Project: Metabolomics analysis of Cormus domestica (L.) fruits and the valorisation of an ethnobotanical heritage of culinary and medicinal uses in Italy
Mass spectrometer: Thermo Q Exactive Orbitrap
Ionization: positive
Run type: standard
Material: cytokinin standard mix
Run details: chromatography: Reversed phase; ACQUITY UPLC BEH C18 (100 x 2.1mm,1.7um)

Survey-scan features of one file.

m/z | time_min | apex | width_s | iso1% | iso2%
338.166 | 12.66 | 3.3e5 | 5 | - | -
210.905 | 12.66 | 3.1e5 | 4 | - | -
213.146 | 12.67 | 1.9e6 | 123 | - | -
168.996 | 12.67 | 1.6e6 | 89 | - | -
158.096 | 12.67 | 3.8e5 | 25 | - | -
107.967 | 12.67 | 3.7e5 | 9 | - | -
297.240 | 12.67 | 3.5e5 | 14 | - | -
149.023 | 12.67 | 1.7e6 | 7 | - | -
628.858 | 12.67 | 9.0e5 | 93 | - | -
615.495 | 12.67 | 3.9e5 | 1 | - | -
349.234 | 12.67 | 3.4e5 | 9 | - | -
253.141 | 12.68 | 1.5e6 | 125 | - | -
165.088 | 12.68 | 4.7e5 | 30 | - | -
442.300 | 12.68 | 4.4e5 | 22 | - | -
133.972 | 12.68 | 4.3e5 | 52 | - | -
442.845 | 12.68 | 4.0e5 | 15 | - | -
148.974 | 12.68 | 3.6e5 | 4 | - | -
242.284 | 12.68 | 1.9e6 | 128 | - | -
120.102 | 12.68 | 1.0e6 | 127 | - | -
196.014 | 12.68 | 3.8e5 | 4 | - | -
832.820 | 12.68 | 3.7e5 | 7 | - | -
372.319 | 12.68 | 3.6e5 | 5 | - | -
560.503 | 12.69 | 2.0e6 | 3 | 38 | -
492.884 | 12.69 | 1.7e6 | 95 | - | -
475.414 | 12.69 | 1.7e6 | 3 | 31 | -
107.049 | 12.69 | 1.3e6 | 3 | - | -
227.954 | 12.69 | 1.0e6 | 105 | - | -
592.529 | 12.69 | 8.9e5 | 2 | - | -
562.520 | 12.69 | 7.8e5 | 2 | - | -
621.446 | 12.69 | 6.2e5 | 2 | - | -
419.351 | 12.69 | 6.0e5 | 3 | - | -
943.733 | 12.69 | 3.8e5 | 2 | - | -
257.136 | 12.69 | 3.4e5 | 4 | - | -
353.145 | 12.70 | 8.6e5 | 126 | - | -
227.969 | 12.70 | 3.9e5 | 17 | - | -
615.429 | 12.70 | 3.7e5 | 2 | - | -
230.966 | 12.70 | 3.5e5 | 16 | - | -
314.931 | 12.70 | 3.4e5 | 5 | - | -
172.094 | 12.70 | 3.2e5 | 4 | - | -
304.856 | 12.70 | 3.0e5 | 2 | - | -
590.550 | 12.70 | 9.9e5 | 3 | - | -
174.061 | 12.70 | 9.4e5 | 79 | - | -
387.056 | 12.70 | 8.2e5 | 122 | - | -
249.157 | 12.70 | 6.8e5 | 62 | - | -
218.919 | 12.70 | 5.5e5 | 96 | - | -
204.969 | 12.70 | 4.3e5 | 5 | - | -
136.969 | 12.70 | 4.1e5 | 15 | - | -
575.412 | 12.70 | 3.7e5 | 11 | - | -
173.036 | 12.70 | 3.6e5 | 7 | - | -
437.345 | 12.70 | 3.5e5 | 4 | - | -
450.859 | 12.71 | 6.6e5 | 55 | - | -
101.060 | 12.71 | 3.8e5 | 10 | - | -
193.996 | 12.71 | 3.6e5 | 4 | - | -
494.565 | 12.71 | 3.5e5 | 19 | - | -
134.980 | 12.71 | 3.1e5 | 2 | - | -
198.127 | 12.71 | 5.7e5 | 109 | - | -
379.281 | 12.71 | 5.1e5 | 42 | - | -
273.167 | 12.71 | 4.3e5 | 19 | - | -
606.472 | 12.71 | 4.0e5 | 19 | - | -
123.050 | 12.71 | 3.6e5 | 27 | - | -
173.036 | 12.71 | 3.5e5 | 3 | - | -
641.511 | 12.72 | 9.4e5 | 6 | - | -
186.118 | 12.72 | 4.9e5 | 91 | - | -
240.902 | 12.72 | 3.8e5 | 13 | - | -
80.948 | 12.72 | 1.3e6 | 117 | - | -
211.094 | 12.72 | 1.1e6 | 128 | - | -
195.099 | 12.72 | 7.0e5 | 104 | - | -
303.897 | 12.72 | 5.2e5 | 96 | - | -
82.945 | 12.72 | 4.8e5 | 134 | - | -
142.084 | 12.72 | 3.8e5 | 13 | - | -
302.860 | 12.72 | 3.5e5 | 10 | - | -
159.967 | 12.72 | 3.4e5 | 7 | - | -
123.091 | 12.72 | 3.2e5 | 5 | - | -
216.922 | 12.73 | 1.5e6 | 115 | - | -
451.360 | 12.73 | 5.6e5 | 57 | - | -
90.091 | 12.73 | 4.2e5 | 16 | - | -
127.073 | 12.73 | 4.0e5 | 3 | - | -
210.905 | 12.73 | 3.9e5 | 4 | - | -
207.001 | 12.73 | 3.9e5 | 6 | - | -
132.102 | 12.73 | 3.4e5 | 5 | - | -
229.141 | 12.73 | 7.5e5 | 62 | - | -
196.014 | 12.73 | 3.2e5 | 2 | - | -
149.007 | 12.74 | 1.0e6 | 15 | - | -
269.172 | 12.74 | 3.3e5 | 2 | - | -
129.030 | 12.75 | 2.1e6 | 86 | - | -
197.078 | 12.75 | 1.1e6 | 126 | - | -
136.073 | 12.75 | 7.0e5 | 60 | - | -
213.109 | 12.75 | 6.3e5 | 118 | - | -
169.047 | 12.75 | 5.7e5 | 62 | - | -
842.728 | 12.75 | 5.2e5 | 22 | - | -
349.183 | 12.75 | 4.7e5 | 123 | - | -
457.349 | 12.75 | 4.5e5 | 16 | - | -
298.200 | 12.75 | 4.4e5 | 117 | - | -
197.128 | 12.75 | 4.0e5 | 15 | - | -
228.955 | 12.75 | 3.9e5 | 52 | - | -
331.216 | 12.75 | 3.8e5 | 4 | - | -
420.885 | 12.75 | 3.7e5 | 16 | - | -
120.056 | 12.75 | 3.3e5 | 3 | - | -
517.370 | 12.75 | 3.2e5 | 4 | - | -
337.271 | 12.75 | 3.1e5 | 5 | - | -
255.156 | 12.76 | 1.7e6 | 121 | - | -
204.957 | 12.76 | 1.6e6 | 114 | - | -
305.264 | 12.76 | 1.3e6 | 8 | - | -
238.907 | 12.76 | 8.8e5 | 115 | - | -
276.229 | 12.76 | 8.5e5 | 9 | - | -
202.946 | 12.76 | 7.1e5 | 58 | - | -
696.846 | 12.76 | 6.8e5 | 87 | - | -
197.114 | 12.76 | 6.8e5 | 87 | - | -
306.894 | 12.76 | 6.3e5 | 117 | - | -
229.086 | 12.76 | 5.7e5 | 11 | - | -
100.112 | 12.76 | 5.6e5 | 124 | - | -
171.062 | 12.76 | 5.2e5 | 61 | - | -
305.245 | 12.76 | 4.5e5 | 34 | - | -
193.131 | 12.76 | 3.2e5 | 2 | - | -
144.138 | 12.76 | 3.0e5 | 2 | - | -
285.167 | 12.76 | 5.1e5 | 110 | - | -
349.235 | 12.76 | 3.8e5 | 6 | - | -
215.125 | 12.77 | 7.9e5 | 116 | - | -
225.146 | 12.77 | 3.1e5 | 3 | - | -
281.136 | 12.77 | 2.7e5 | 3 | - | -
221.938 | 12.77 | 4.2e5 | 59 | - | -
162.030 | 12.77 | 4.0e5 | 8 | - | -
249.109 | 12.77 | 3.4e5 | 6 | - | -
187.094 | 12.77 | 3.3e5 | 4 | - | -
157.047 | 12.78 | 5.9e5 | 60 | - | -
838.836 | 12.78 | 4.3e5 | 3 | - | -
155.154 | 12.78 | 4.1e5 | 6 | - | -
311.182 | 12.78 | 4.0e5 | 3 | - | -
255.231 | 12.78 | 3.7e5 | 3 | - | -
331.216 | 12.78 | 3.6e5 | 12 | - | -
413.323 | 12.78 | 3.5e5 | 3 | - | -
193.008 | 12.78 | 3.4e5 | 7 | - | -
381.261 | 12.78 | 3.2e5 | 3 | - | -
379.245 | 12.78 | 3.0e5 | 3 | - | -
125.096 | 12.79 | 3.7e5 | 4 | - | -
302.859 | 12.79 | 3.2e5 | 1 | - | -
127.073 | 12.80 | 4.0e5 | 15 | - | -
107.967 | 12.80 | 3.7e5 | 3 | - | -
149.023 | 12.80 | 1.6e6 | 8 | - | -
141.091 | 12.80 | 3.3e5 | 4 | - | -
109.101 | 12.80 | 3.3e5 | 5 | - | -
101.003 | 12.80 | 2.9e5 | 3 | - | -
173.035 | 12.81 | 4.2e5 | 8 | - | -
193.131 | 12.81 | 3.4e5 | 2 | - | -
307.224 | 12.81 | 2.6e5 | 2 | - | -
255.149 | 12.81 | 4.0e5 | 7 | - | -
144.138 | 12.82 | 3.0e5 | 2 | - | -
337.271 | 12.82 | 3.0e5 | 2 | - | -
551.443 | 12.82 | 9.2e5 | 3 | - | -
118.086 | 12.82 | 4.1e5 | 56 | - | -
181.083 | 12.83 | 1.1e6 | 130 | - | -
148.974 | 12.83 | 3.8e5 | 7 | - | -
211.144 | 12.83 | 3.0e5 | 3 | - | -
141.958 | 12.83 | 1.3e6 | 6 | - | -
87.083 | 12.83 | 4.2e5 | 5 | - | -
136.969 | 12.83 | 3.9e5 | 2 | - | -
120.056 | 12.83 | 3.9e5 | 3 | - | -
440.869 | 12.83 | 3.5e5 | 15 | - | -
169.980 | 12.83 | 3.2e5 | 11 | - | -
165.987 | 12.84 | 3.3e5 | 4 | - | -
227.969 | 12.84 | 3.0e5 | 3 | - | -
297.240 | 12.84 | 2.9e5 | 2 | - | -
173.021 | 12.85 | 3.7e5 | 35 | - | -
179.104 | 12.85 | 3.1e5 | 2 | - | -
104.070 | 12.85 | 3.2e5 | 2 | - | -
245.114 | 12.86 | 7.6e5 | 117 | - | -
382.872 | 12.86 | 6.8e5 | 75 | - | -
302.245 | 12.86 | 4.4e5 | 2 | - | -
338.341 | 12.86 | 3.4e5 | 3 | - | -
255.232 | 12.86 | 2.9e5 | 3 | - | -
202.180 | 12.86 | 3.9e5 | 100 | - | -
152.008 | 12.86 | 3.1e5 | 4 | - | -
199.169 | 12.86 | 2.9e5 | 3 | - | -
349.234 | 12.86 | 2.9e5 | 3 | - | -
905.755 | 12.87 | 1.0e6 | 21 | - | -
236.907 | 12.87 | 7.4e5 | 58 | - | -
413.323 | 12.87 | 3.7e5 | 5 | - | -
193.995 | 12.87 | 3.6e5 | 9 | - | -
283.263 | 12.87 | 3.8e5 | 13 | - | -
262.992 | 12.87 | 2.7e5 | 1 | - | -
237.109 | 12.88 | 1.1e6 | 125 | - | -
351.250 | 12.88 | 3.9e5 | 11 | - | -
240.902 | 12.88 | 3.8e5 | 5 | - | -
204.969 | 12.88 | 3.4e5 | 3 | - | -
141.958 | 12.88 | 1.3e6 | 1 | - | -
141.088 | 12.88 | 1.1e6 | 90 | - | -
283.151 | 12.88 | 3.7e5 | 6 | - | -
155.104 | 12.89 | 5.8e5 | 85 | - | -
311.182 | 12.89 | 3.1e5 | 3 | - | -
162.991 | 12.89 | 1.3e6 | 2 | - | -
225.146 | 12.89 | 3.7e5 | 12 | - | -
121.053 | 12.89 | 3.0e5 | 3 | - | -
107.967 | 12.89 | 2.8e5 | 2 | - | -
141.958 | 12.90 | 1.2e6 | 2 | - | -
304.894 | 12.90 | 8.0e5 | 119 | - | -
133.030 | 12.90 | 6.5e5 | 24 | - | -
361.234 | 12.90 | 3.9e5 | 4 | - | -
159.967 | 12.90 | 3.7e5 | 4 | - | -
227.969 | 12.90 | 3.6e5 | 3 | - | -
606.472 | 12.90 | 3.2e5 | 6 | - | -
